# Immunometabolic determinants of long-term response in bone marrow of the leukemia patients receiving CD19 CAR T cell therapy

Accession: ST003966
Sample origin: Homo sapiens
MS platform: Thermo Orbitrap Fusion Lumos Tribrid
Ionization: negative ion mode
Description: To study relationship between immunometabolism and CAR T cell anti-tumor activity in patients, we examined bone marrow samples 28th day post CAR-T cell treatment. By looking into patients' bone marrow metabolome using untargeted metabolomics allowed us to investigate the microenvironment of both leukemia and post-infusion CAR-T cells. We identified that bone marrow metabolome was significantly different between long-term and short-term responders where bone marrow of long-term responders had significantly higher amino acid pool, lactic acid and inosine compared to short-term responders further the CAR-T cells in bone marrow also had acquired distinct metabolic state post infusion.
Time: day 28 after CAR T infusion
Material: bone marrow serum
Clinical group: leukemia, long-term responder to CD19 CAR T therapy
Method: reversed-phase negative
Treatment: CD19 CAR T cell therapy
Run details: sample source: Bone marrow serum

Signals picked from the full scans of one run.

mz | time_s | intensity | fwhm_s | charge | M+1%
320.0626 | 106 | 5.4e5 | 4 | 1 | 11
302.0520 | 106 | 3.5e5 | 4 | 1 | 12
342.0444 | 106 | 2.0e5 | 3 | - | -
211.0139 | 106 | 3.6e5 | 4 | - | -
265.9668 | 107 | 1.2e6 | 6 | 1 | 7
179.0031 | 107 | 6.5e5 | 7 | - | -
189.0320 | 107 | 5.4e5 | 8 | - | -
255.9382 | 107 | 4.1e5 | 7 | - | -
260.9622 | 107 | 3.7e5 | 5 | - | -
220.9454 | 107 | 3.5e5 | 6 | - | -
227.9812 | 107 | 2.8e5 | 6 | - | -
257.0194 | 107 | 2.7e5 | 4 | - | -
296.9647 | 107 | 2.4e5 | 5 | - | -
143.0264 | 107 | 2.2e5 | 6 | - | -
218.9484 | 107 | 8.2e5 | 6 | - | -
309.0422 | 107 | 4.6e5 | 5 | - | -
339.0786 | 107 | 3.7e5 | 5 | 1 | 15
353.9665 | 107 | 2.8e5 | 5 | - | -
335.0536 | 107 | 2.8e5 | 6 | - | -
361.0134 | 107 | 2.8e5 | 5 | - | -
287.0601 | 108 | 1.1e6 | 4 | 1 | 10
285.8801 | 108 | 1.1e6 | 4 | 1 | 7
202.9779 | 108 | 9.1e5 | 5 | - | -
440.0418 | 108 | 6.9e5 | 4 | 1 | 15
297.0150 | 108 | 5.7e5 | 3 | - | -
331.9845 | 108 | 5.5e5 | 4 | 1 | 11
462.0239 | 108 | 5.1e5 | 4 | 1 | 22
303.0268 | 108 | 4.8e5 | 4 | - | -
267.0542 | 108 | 4.8e5 | 4 | 1 | 9
471.0394 | 108 | 4.6e5 | 4 | 1 | 18
409.1122 | 108 | 4.5e5 | 4 | - | -
403.0951 | 108 | 4.3e5 | 3 | 1 | 15
479.9870 | 108 | 4.2e5 | 3 | 1 | 31
318.9976 | 108 | 2.8e5 | 4 | - | -
299.0160 | 108 | 2.7e5 | 4 | - | -
294.0125 | 108 | 2.6e5 | 4 | - | -
489.0028 | 108 | 2.5e5 | 4 | 1 | 32
235.0373 | 108 | 2.2e5 | 4 | - | -
249.9034 | 108 | 2.1e5 | 5 | - | -
279.8906 | 108 | 2.1e5 | 5 | - | -
281.0521 | 108 | 2.0e5 | 4 | - | -
220.9696 | 109 | 1.2e6 | 4 | 1 | 8
102.0276 | 109 | 9.0e5 | 4 | - | -
271.9233 | 109 | 7.0e5 | 5 | - | -
280.9390 | 109 | 6.4e5 | 5 | 1 | 12
239.9437 | 109 | 5.6e5 | 4 | - | -
203.9669 | 109 | 4.1e5 | 5 | - | -
281.0431 | 109 | 3.8e5 | 4 | - | -
200.9824 | 109 | 3.8e5 | 4 | - | -
304.0277 | 109 | 3.7e5 | 4 | - | -
325.0103 | 109 | 2.5e5 | 4 | - | -
241.9409 | 109 | 2.1e5 | 4 | - | -
264.0718 | 109 | 4.3e5 | 4 | - | -
119.0321 | 109 | 3.6e5 | 4 | - | -
302.9212 | 109 | 3.5e5 | 6 | - | -
210.9404 | 109 | 3.1e5 | 6 | - | -
314.0665 | 110 | 8.9e5 | 5 | 1 | 11
261.0530 | 110 | 5.6e5 | 3 | - | -
262.9757 | 110 | 3.9e5 | 6 | - | -
153.8686 | 110 | 3.0e5 | 6 | - | -
204.9968 | 110 | 2.5e5 | 6 | - | -
300.9983 | 110 | 2.3e5 | 3 | - | -
291.9827 | 110 | 2.2e5 | 3 | - | -
226.9819 | 110 | 2.1e5 | 3 | - | -
278.9595 | 110 | 2.1e5 | 6 | - | -
181.0002 | 110 | 2.0e5 | 8 | - | -
449.0848 | 110 | 2.0e5 | 3 | - | -
117.9287 | 112 | 5.1e5 | 75 | - | -
412.0612 | 112 | 4.9e5 | 3 | 1 | 13
256.0307 | 112 | 3.4e5 | 3 | - | -
258.0263 | 112 | 3.4e5 | 3 | - | -
238.0201 | 112 | 3.0e5 | 3 | - | -
282.0301 | 112 | 2.3e5 | 3 | - | -
379.0509 | 112 | 2.2e5 | 4 | - | -
289.9820 | 113 | 1.1e6 | 3 | 1 | 7
173.0092 | 113 | 6.2e5 | 6 | 1 | 7
216.9094 | 113 | 3.5e5 | 18 | - | -
273.9967 | 113 | 3.5e5 | 3 | 1 | 14
129.0193 | 113 | 2.8e5 | 6 | - | -
357.9695 | 113 | 2.7e5 | 3 | - | -
276.0175 | 113 | 2.4e5 | 3 | - | -
352.0131 | 113 | 2.1e5 | 4 | - | -
275.0097 | 113 | 2.1e5 | 4 | - | -
369.1147 | 113 | 2.0e5 | 3 | - | -
130.0873 | 113 | 2.0e5 | 3 | - | -
283.0293 | 113 | 2.0e5 | 3 | - | -
154.9188 | 113 | 2.2e5 | 21 | - | -
162.8392 | 115 | 7.1e5 | 14 | - | -
255.8223 | 115 | 1.1e6 | 9 | - | -
259.8162 | 115 | 3.9e5 | 9 | - | -
164.8362 | 115 | 2.2e5 | 14 | - | -
199.8050 | 117 | 1.3e6 | 8 | 1 | 2
205.8397 | 117 | 1.2e6 | 7 | - | -
160.8422 | 117 | 7.8e5 | 13 | - | -
188.9077 | 117 | 6.4e5 | 11 | - | -
225.8974 | 117 | 5.4e5 | 9 | - | -
217.8656 | 117 | 3.9e5 | 8 | - | -
164.9475 | 117 | 3.0e5 | 27 | - | -
315.8641 | 117 | 2.4e5 | 10 | - | -
204.8928 | 117 | 1.1e6 | 11 | - | -
207.8367 | 117 | 1.1e6 | 7 | - | -
257.8192 | 117 | 1.1e6 | 9 | - | -
215.8685 | 117 | 6.4e5 | 8 | - | -
241.8827 | 117 | 5.5e5 | 13 | - | -
219.8455 | 117 | 5.1e5 | 9 | - | -
125.8732 | 117 | 4.3e5 | 9 | - | -
221.8425 | 117 | 3.7e5 | 9 | - | -
209.8338 | 117 | 3.4e5 | 7 | - | -
196.8853 | 117 | 2.9e5 | 28 | - | -
127.8703 | 117 | 2.7e5 | 9 | - | -
272.8802 | 117 | 2.5e5 | 9 | - | -
159.8602 | 117 | 2.4e5 | 10 | - | -
190.9047 | 117 | 2.3e5 | 13 | - | -
157.8631 | 118 | 3.8e5 | 10 | - | -
115.9207 | 118 | 3.3e5 | 17 | - | -
130.0510 | 120 | 1.0e6 | 4 | 1 | 5
227.9050 | 121 | 9.1e5 | 4 | 1 | 4
247.9625 | 121 | 6.4e5 | 4 | - | -
210.9727 | 121 | 5.8e5 | 4 | - | -
224.0790 | 121 | 5.0e5 | 4 | 1 | 7
171.0276 | 121 | 4.6e5 | 4 | - | -
237.9337 | 121 | 3.6e5 | 4 | - | -
185.9626 | 121 | 3.6e5 | 4 | - | -
202.9651 | 122 | 2.0e5 | 4 | - | -
296.0620 | 122 | 2.8e5 | 4 | - | -
406.1048 | 124 | 3.5e5 | 3 | 1 | 17
215.0327 | 124 | 2.4e5 | 5 | - | -
363.1073 | 124 | 2.0e5 | 4 | - | -
412.0612 | 124 | 8.0e5 | 4 | 1 | 16
369.1147 | 124 | 6.6e5 | 3 | 1 | 16
258.0263 | 124 | 6.3e5 | 5 | - | -
256.0307 | 124 | 6.3e5 | 5 | - | -
216.0336 | 124 | 5.9e5 | 4 | 1 | 10
273.9968 | 124 | 5.4e5 | 5 | 1 | 10
130.0873 | 124 | 5.1e5 | 4 | - | -
276.0175 | 124 | 5.1e5 | 5 | 1 | 7
238.0201 | 124 | 4.9e5 | 5 | - | -
282.0302 | 124 | 4.8e5 | 5 | - | -
283.0293 | 124 | 4.1e5 | 4 | - | -
360.0991 | 124 | 4.1e5 | 3 | - | -
334.0081 | 124 | 3.7e5 | 5 | 1 | 14
352.0131 | 124 | 3.5e5 | 5 | - | -
357.9695 | 124 | 3.4e5 | 5 | 1 | 14
275.0098 | 124 | 3.0e5 | 5 | - | -
123.9464 | 124 | 2.6e5 | 5 | - | -
361.1062 | 124 | 2.0e5 | 3 | - | -
379.0509 | 125 | 2.2e5 | 5 | 1 | 15
326.9719 | 126 | 2.1e5 | 7 | - | -
162.8935 | 128 | 2.1e5 | 222 | - | -
115.9207 | 129 | 3.4e5 | 27 | - | -
259.8162 | 129 | 2.5e5 | 27 | - | -
190.9047 | 129 | 2.4e5 | 122 | - | -
195.8111 | 130 | 1.2e6 | 16 | 1 | 2
205.8398 | 130 | 1.1e6 | 26 | - | -
207.8368 | 130 | 1.0e6 | 26 | - | -
255.8223 | 130 | 7.7e5 | 27 | - | -
257.8193 | 130 | 7.7e5 | 27 | - | -
215.8685 | 130 | 6.5e5 | 28 | - | -
188.9077 | 130 | 6.1e5 | 120 | - | -
225.8974 | 130 | 6.0e5 | 30 | - | -
217.8656 | 130 | 4.4e5 | 27 | - | -
125.8732 | 130 | 4.4e5 | 56 | - | -
209.8338 | 130 | 3.7e5 | 26 | - | -
100.9336 | 130 | 2.4e5 | 44 | - | -
135.9021 | 130 | 2.4e5 | 97 | - | -
272.8803 | 130 | 2.1e5 | 25 | - | -
144.9235 | 130 | 2.0e5 | 31 | - | -
227.8945 | 130 | 2.0e5 | 30 | - | -
219.8455 | 131 | 4.7e5 | 28 | - | -
221.8425 | 131 | 3.1e5 | 28 | - | -
210.9727 | 136 | 4.8e5 | 5 | - | -
227.9050 | 136 | 4.6e5 | 5 | - | -
267.0735 | 136 | 2.8e5 | 5 | 1 | 10
247.9626 | 136 | 4.3e5 | 4 | - | -
229.9020 | 136 | 3.2e5 | 5 | - | -
171.0276 | 136 | 2.9e5 | 4 | - | -
287.1362 | 138 | 3.0e5 | 4 | 1 | 11
207.9312 | 142 | 7.5e5 | 123 | 1 | 3
188.0024 | 143 | 2.1e5 | 4 | - | -
214.0180 | 144 | 2.1e5 | 6 | - | -
324.0728 | 151 | 3.1e5 | 6 | 1 | 14
144.0667 | 152 | 2.6e5 | 5 | - | -
219.0776 | 152 | 2.0e5 | 4 | 1 | 15
185.9626 | 156 | 3.3e5 | 6 | - | -
232.9980 | 156 | 3.2e5 | 6 | 1 | 8
297.0097 | 156 | 5.2e5 | 4 | 1 | 12
284.9732 | 156 | 5.1e5 | 5 | 1 | 9
247.9626 | 156 | 4.6e5 | 6 | - | -
259.9989 | 156 | 4.4e5 | 4 | - | -
229.9020 | 156 | 2.3e5 | 7 | - | -
171.0276 | 157 | 9.9e5 | 6 | 1 | 6
103.0401 | 157 | 6.6e5 | 5 | 1 | 5
229.0694 | 157 | 5.0e5 | 4 | 1 | 10
271.9994 | 157 | 4.2e5 | 4 | 1 | 12
227.9050 | 157 | 3.8e5 | 6 | - | -
258.9739 | 157 | 2.3e5 | 6 | - | -
160.9988 | 157 | 2.8e5 | 6 | - | -
215.8685 | 162 | 5.5e5 | 86 | - | -
217.8656 | 162 | 3.6e5 | 85 | - | -
205.8398 | 163 | 6.8e5 | 79 | - | -
